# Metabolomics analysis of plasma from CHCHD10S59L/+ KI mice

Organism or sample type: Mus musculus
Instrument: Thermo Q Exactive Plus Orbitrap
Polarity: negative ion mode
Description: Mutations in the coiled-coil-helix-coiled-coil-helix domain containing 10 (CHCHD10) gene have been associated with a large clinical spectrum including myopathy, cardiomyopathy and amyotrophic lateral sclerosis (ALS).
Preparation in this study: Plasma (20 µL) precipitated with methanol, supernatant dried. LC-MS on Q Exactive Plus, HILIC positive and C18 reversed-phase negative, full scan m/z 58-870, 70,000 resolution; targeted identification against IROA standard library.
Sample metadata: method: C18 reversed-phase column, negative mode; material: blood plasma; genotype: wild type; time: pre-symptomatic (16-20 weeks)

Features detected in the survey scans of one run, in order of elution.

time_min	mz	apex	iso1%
0.73	112.953	2.0e5	-
0.73	835.728	2.0e5	-
0.73	767.742	1.8e5	-
0.73	861.735	1.7e5	86
0.74	840.782	5.9e5	19
0.74	830.750	5.1e5	65
0.74	865.743	3.3e5	-
0.74	655.797	2.8e5	-
0.74	686.788	2.2e5	-
0.74	829.206	1.3e5	-
0.74	535.795	1.3e5	-
0.74	640.818	1.2e5	-
0.75	789.772	5.3e5	-
0.75	317.952	5.2e5	-
0.75	318.953	2.6e5	-
0.75	814.776	2.5e5	-
0.75	739.758	2.5e5	-
0.75	847.226	2.2e5	-
0.75	367.872	1.7e5	-
0.75	856.757	8.8e5	32
0.75	729.768	3.9e5	-
0.75	773.798	3.5e5	-
0.75	839.238	2.2e5	-
0.75	848.225	2.2e5	99
0.75	779.240	2.1e5	-
0.75	713.795	2.0e5	-
0.75	157.011	1.7e5	-
0.75	617.758	1.6e5	-
0.76	770.749	5.7e5	-
0.76	822.763	3.8e5	58
0.76	813.231	2.7e5	74
0.76	519.821	2.3e5	-
0.76	603.782	1.8e5	-
0.76	738.803	1.4e5	-
0.76	812.731	8.2e5	-
0.76	618.753	7.7e5	-
0.76	813.731	7.5e5	32
0.76	796.757	6.7e5	66
0.76	762.763	5.9e5	-
0.76	763.762	5.2e5	41
